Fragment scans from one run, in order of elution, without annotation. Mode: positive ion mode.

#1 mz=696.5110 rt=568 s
694.035 [100]; 696.505 [54]; 693.528 [48]; 694.528 [30]; 115.111 [23]; 685.026 [13]; 173.153 [11]; 685.522 [11]; 309.276 [11]; 117.090 [10]; 381.263 [10]; 337.105 [10]; 284.265 [10]; 365.132 [9]; 360.860 [9]; 131.109 [8]; 269.710 [8]; 317.207 [7]; 359.758 [7]; 379.139 [7]; 687.482 [7]; 693.018 [7]

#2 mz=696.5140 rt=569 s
693.530 [100]; 694.035 [98]; 696.509 [65]; 694.528 [42]; 685.516 [20]; 173.153 [17]; 115.113 [12]; 283.260 [12]; 233.176 [10]; 685.019 [10]; 117.092 [9]; 174.158 [9]; 533.404 [9]; 377.202 [8]; 381.108 [8]; 309.278 [7]; 365.134 [7]; 159.119 [7]; 234.182 [7]; 289.236 [7]; 338.135 [6]; 269.714 [6]

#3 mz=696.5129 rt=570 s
694.032 [100]; 693.532 [91]; 696.510 [69]; 694.534 [28]; 685.521 [14]; 117.089 [12]; 173.153 [11]; 115.112 [9]; 381.102 [9]; 685.019 [8]; 309.276 [7]; 281.243 [6]; 233.172 [6]; 337.098 [6]; 116.115 [5]; 175.133 [5]; 679.458 [5]; 686.013 [5]; 396.288 [4]; 659.472 [4]; 270.217 [4]; 327.761 [4]

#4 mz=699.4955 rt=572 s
696.510 [100]; 696.007 [70]; 697.014 [47]; 699.487 [29]; 697.512 [18]; 173.152 [13]; 343.152 [8]; 695.202 [6]; 243.178 [6]; 695.512 [6]; 369.261 [6]; 115.111 [6]; 163.075 [5]; 231.189 [5]; 310.274 [5]; 543.379 [4]; 251.188 [4]; 449.982 [4]; 679.461 [4]; 175.131 [4]; 503.356 [4]; 696.199 [4]

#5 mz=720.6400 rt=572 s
720.631 [100]; 283.262 [87]; 381.109 [60]; 437.340 [41]; 683.574 [37]; 105.034 [35]; 284.259 [29]; 382.104 [29]; 717.556 [27]; 717.369 [22]; 236.151 [21]; 251.122 [21]; 297.225 [21]; 330.241 [21]; 365.135 [21]; 369.263 [21]; 718.588 [21]; 215.140 [20]; 307.269 [20]; 173.143 [19]; 285.235 [19]; 444.844 [19]

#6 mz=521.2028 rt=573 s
267.870 [100]; 379.292 [96]; 351.875 [93]; 365.140 [93]; 370.035 [93]; 232.120 [89]; 141.116 [86]; 105.037 [82]; 123.043 [82]; 178.093 [82]; 519.691 [82]; 117.093 [79]; 378.200 [79]; 447.796 [79]; 177.091 [75]; 479.405 [75]; 142.131 [71]; 351.849 [71]; 393.341 [71]; 227.201 [68]; 284.185 [68]; 379.204 [68]

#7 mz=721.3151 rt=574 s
721.317 [100]; 283.262 [22]; 718.611 [11]; 177.088 [10]; 381.107 [10]; 307.260 [10]; 365.129 [9]; 717.368 [9]; 284.267 [8]; 175.124 [6]; 719.552 [6]; 717.525 [5]; 353.249 [5]; 719.479 [5]; 366.130 [4]; 448.280 [4]; 275.129 [4]; 484.328 [4]; 327.825 [4]; 383.098 [4]; 301.211 [4]; 703.538 [4]

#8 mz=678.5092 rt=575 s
365.135 [100]; 337.104 [44]; 366.137 [18]; 338.107 [11]; 367.138 [3]; 676.603 [3]; 283.259 [3]; 675.514 [2]; 676.485 [2]

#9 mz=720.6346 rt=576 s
283.262 [100]; 718.604 [48]; 720.632 [40]; 718.514 [36]; 381.106 [31]; 284.267 [26]; 717.530 [21]; 379.146 [21]; 307.260 [20]; 309.274 [18]; 717.366 [16]; 319.069 [13]; 485.291 [12]; 95.083 [12]; 111.119 [11]; 599.286 [11]; 177.091 [11]; 255.158 [11]; 390.810 [11]; 701.140 [11]; 308.265 [11]; 413.263 [11]

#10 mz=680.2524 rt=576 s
365.135 [100]; 337.103 [51]; 366.137 [21]; 338.107 [15]; 367.136 [5]; 269.245 [2]; 173.150 [2]

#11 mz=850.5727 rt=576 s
850.573 [100]; 723.426 [35]; 383.178 [31]; 509.302 [28]; 283.261 [26]; 847.647 [26]; 848.640 [25]; 150.102 [22]; 487.817 [22]; 385.967 [19]; 409.171 [19]; 427.287 [19]; 847.607 [19]; 207.139 [19]; 303.832 [19]; 421.255 [19]; 525.390 [19]; 719.010 [19]; 776.025 [19]; 107.965 [18]; 337.111 [18]; 736.505 [18]

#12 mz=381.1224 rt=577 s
223.143 [100]; 243.941 [82]; 379.184 [52]; 285.151 [48]; 363.301 [43]; 226.954 [41]; 338.102 [41]; 162.049 [39]; 250.902 [39]; 294.943 [36]; 306.259 [36]; 367.271 [36]; 281.207 [34]; 337.105 [27]; 379.143 [27]

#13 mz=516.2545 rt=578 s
177.090 [100]; 105.032 [38]; 377.190 [29]; 178.092 [20]; 378.199 [12]; 337.105 [8]; 365.136 [8]; 107.041 [8]; 322.191 [7]; 499.233 [7]; 125.061 [7]; 158.958 [6]; 364.890 [6]; 243.950 [6]; 277.923 [6]; 345.919 [6]; 106.034 [6]; 266.966 [5]; 477.317 [5]; 516.255 [4]

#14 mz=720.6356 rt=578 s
283.263 [100]; 720.632 [69]; 718.618 [39]; 307.260 [38]; 717.357 [28]; 177.090 [22]; 309.280 [22]; 379.148 [22]; 717.519 [22]; 269.718 [21]; 365.133 [21]; 105.030 [19]; 173.154 [16]; 207.130 [15]; 186.118 [15]; 215.141 [15]; 308.271 [15]; 501.376 [15]; 541.424 [15]; 157.099 [14]; 684.576 [14]; 187.147 [14]

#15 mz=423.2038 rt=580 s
337.103 [100]; 365.132 [66]; 251.046 [59]; 141.109 [49]; 177.087 [44]; 338.109 [39]; 284.832 [37]; 366.136 [37]; 421.216 [37]; 421.461 [37]; 133.083 [36]; 361.125 [36]; 365.167 [36]; 377.325 [36]; 177.121 [34]; 391.246 [34]; 421.324 [25]; 339.120 [24]

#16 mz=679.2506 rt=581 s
365.134 [100]; 337.103 [48]; 366.138 [23]; 338.109 [12]; 283.262 [4]; 339.111 [4]; 367.140 [4]; 676.605 [3]; 663.473 [3]; 269.714 [2]; 368.133 [2]; 243.102 [2]

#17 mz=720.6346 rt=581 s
720.630 [100]; 283.259 [65]; 284.264 [24]; 105.033 [22]; 381.106 [16]; 718.624 [14]; 683.578 [14]; 177.089 [12]; 289.234 [12]; 233.171 [11]; 214.150 [9]; 717.377 [9]; 718.513 [9]; 117.091 [8]; 243.175 [8]; 263.133 [8]; 309.273 [8]; 365.125 [8]; 173.101 [7]; 247.846 [7]; 301.218 [7]; 632.241 [7]

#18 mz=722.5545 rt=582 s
722.552 [100]; 283.262 [84]; 720.632 [53]; 284.264 [29]; 719.884 [28]; 381.110 [19]; 719.618 [14]; 714.045 [14]; 231.195 [13]; 365.133 [13]; 177.089 [12]; 337.103 [12]; 719.483 [12]; 379.146 [11]; 115.108 [11]; 309.277 [11]; 599.291 [11]; 719.540 [11]; 720.549 [11]; 233.171 [10]; 720.208 [9]; 298.742 [9]

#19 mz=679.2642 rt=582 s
365.134 [100]; 337.103 [63]; 366.136 [27]; 338.105 [15]; 283.265 [6]; 367.138 [5]; 676.610 [5]; 284.263 [4]; 339.120 [2]; 677.503 [2]; 663.445 [2]; 385.811 [2]

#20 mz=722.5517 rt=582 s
722.553 [100]; 283.261 [76]; 720.631 [47]; 381.109 [17]; 115.110 [16]; 365.133 [15]; 284.268 [14]; 173.152 [14]; 337.105 [11]; 719.486 [11]; 382.113 [10]; 714.041 [9]; 177.087 [8]; 600.279 [8]; 599.281 [7]; 719.623 [7]; 720.547 [7]; 308.268 [7]; 696.589 [6]; 720.770 [6]; 323.176 [6]; 718.028 [6]

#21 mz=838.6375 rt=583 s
838.632 [100]; 309.279 [48]; 834.702 [23]; 173.154 [23]; 836.547 [22]; 227.200 [20]; 297.091 [13]; 310.293 [13]; 835.708 [13]; 836.719 [13]; 117.094 [11]; 835.558 [10]; 233.184 [10]; 283.211 [10]; 347.286 [10]; 425.350 [10]; 487.338 [10]; 159.084 [9]; 338.099 [9]; 193.123 [9]; 231.197 [9]; 302.831 [9]

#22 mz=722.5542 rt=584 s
722.552 [100]; 283.262 [33]; 720.633 [24]; 337.100 [8]; 381.106 [8]; 284.266 [7]; 173.153 [6]; 115.109 [6]; 117.090 [5]; 714.538 [4]; 720.547 [4]; 717.009 [3]; 175.132 [3]; 231.196 [3]; 719.556 [3]; 101.097 [3]; 285.264 [3]; 714.038 [3]; 365.137 [3]; 381.257 [3]; 382.115 [3]; 719.883 [3]

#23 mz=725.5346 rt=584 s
722.549 [100]; 723.052 [81]; 725.530 [76]; 723.555 [38]; 722.322 [33]; 337.105 [19]; 723.318 [17]; 721.314 [16]; 173.154 [15]; 714.034 [13]; 381.110 [12]; 365.135 [11]; 115.109 [10]; 117.088 [10]; 714.536 [9]; 721.648 [8]; 338.106 [8]; 234.179 [7]; 174.159 [7]; 284.259 [7]; 715.040 [7]; 175.130 [6]

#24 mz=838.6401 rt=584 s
838.633 [100]; 309.277 [69]; 117.090 [51]; 173.152 [46]; 836.555 [43]; 835.561 [41]; 227.203 [29]; 231.193 [29]; 279.085 [29]; 836.637 [26]; 233.172 [24]; 835.693 [24]; 834.682 [23]; 823.648 [22]; 445.298 [19]; 290.731 [18]; 309.234 [18]; 526.799 [17]; 174.154 [17]; 175.137 [17]; 177.110 [17]; 349.240 [17]

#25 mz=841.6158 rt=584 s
839.137 [100]; 839.642 [77]; 838.633 [65]; 841.613 [46]; 115.111 [34]; 173.151 [31]; 117.091 [19]; 839.289 [19]; 233.174 [18]; 233.073 [16]; 763.610 [16]; 365.132 [15]; 297.101 [14]; 541.116 [14]; 359.913 [11]; 445.313 [11]; 487.334 [11]; 331.243 [11]; 839.231 [11]; 138.097 [11]; 175.132 [11]; 473.858 [11]

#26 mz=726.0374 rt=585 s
723.054 [100]; 722.551 [90]; 723.553 [84]; 726.032 [72]; 337.106 [26]; 722.320 [21]; 724.056 [20]; 117.089 [18]; 173.151 [15]; 231.194 [14]; 381.107 [11]; 714.034 [11]; 115.111 [10]; 724.534 [9]; 723.323 [9]; 382.108 [9]; 714.533 [8]; 724.334 [7]; 250.206 [7]; 601.420 [7]; 289.238 [6]; 175.133 [6]

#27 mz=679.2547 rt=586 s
365.134 [100]; 337.103 [46]; 366.139 [26]; 338.107 [12]; 283.263 [5]; 663.445 [3]; 677.609 [2]; 676.611 [2]; 367.139 [2]

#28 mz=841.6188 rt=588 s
841.610 [100]; 838.638 [84]; 839.138 [82]; 839.642 [60]; 115.112 [19]; 173.153 [17]; 259.915 [14]; 590.097 [12]; 279.082 [11]; 379.925 [10]; 485.345 [10]; 312.304 [10]; 838.878 [10]; 839.968 [10]; 838.946 [9]; 117.090 [9]; 297.101 [9]; 676.176 [9]; 175.129 [8]; 540.748 [8]; 159.134 [8]; 251.093 [8]

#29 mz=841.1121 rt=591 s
839.135 [100]; 838.633 [28]; 117.090 [18]; 173.153 [18]; 841.120 [17]; 115.110 [12]; 371.242 [9]; 175.132 [9]; 319.868 [8]; 619.836 [8]; 541.419 [7]; 231.191 [6]; 677.977 [6]; 830.156 [6]; 227.197 [6]; 265.953 [6]; 543.429 [6]; 808.667 [6]; 214.154 [6]; 298.742 [6]; 486.351 [6]; 250.200 [6]

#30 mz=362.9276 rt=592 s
163.074 [100]; 164.078 [56]; 105.032 [55]; 243.098 [31]; 106.034 [29]; 321.112 [15]; 226.949 [15]; 347.285 [10]; 361.204 [9]; 128.148 [9]; 165.075 [8]; 321.178 [8]; 159.965 [7]; 181.093 [7]; 158.961 [5]

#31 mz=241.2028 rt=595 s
241.202 [100]; 105.033 [14]; 229.086 [7]; 216.950 [7]; 184.885 [6]; 198.974 [5]; 182.955 [5]; 208.118 [5]; 141.996 [5]; 219.057 [5]; 221.005 [4]; 224.088 [4]; 113.060 [4]; 140.917 [4]; 161.970 [4]; 195.004 [4]; 198.942 [4]; 221.065 [4]; 238.948 [4]; 239.176 [4]; 178.950 [4]; 186.918 [4]

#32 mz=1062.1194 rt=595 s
141.113 [100]; 112.085 [20]; 142.117 [17]; 232.920 [5]; 98.070 [5]; 428.286 [5]; 473.088 [5]; 610.472 [5]; 319.143 [5]; 551.313 [5]; 433.938 [4]; 532.831 [4]; 701.672 [4]; 851.741 [4]; 919.250 [4]; 986.633 [4]; 357.856 [4]; 375.863 [4]; 822.988 [4]

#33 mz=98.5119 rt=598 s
90.008 [100]; 95.952 [22]

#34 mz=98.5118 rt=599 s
90.011 [100]

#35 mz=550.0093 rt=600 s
526.991 [100]; 538.499 [100]; 115.958 [36]; 527.491 [34]; 538.999 [28]; 539.499 [22]; 508.971 [22]; 536.998 [20]; 529.490 [20]; 337.105 [15]; 540.498 [14]; 517.982 [13]; 131.976 [13]; 453.941 [12]; 518.487 [12]; 550.003 [12]; 534.493 [11]; 528.486 [11]; 545.951 [10]; 526.488 [10]; 493.206 [9]; 540.002 [9]

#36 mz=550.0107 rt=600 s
538.501 [100]; 526.993 [79]; 539.503 [34]; 539.007 [31]; 115.959 [26]; 527.495 [26]; 527.999 [20]; 538.002 [11]; 540.495 [10]; 548.509 [10]; 508.985 [10]; 526.504 [10]; 119.957 [9]; 337.105 [8]; 453.952 [8]; 227.033 [7]; 530.002 [7]; 509.481 [7]; 338.112 [7]; 518.996 [7]; 529.498 [6]; 517.981 [6]

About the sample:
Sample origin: Homo sapiens
Instrument: maXis
Material: skin swab
Data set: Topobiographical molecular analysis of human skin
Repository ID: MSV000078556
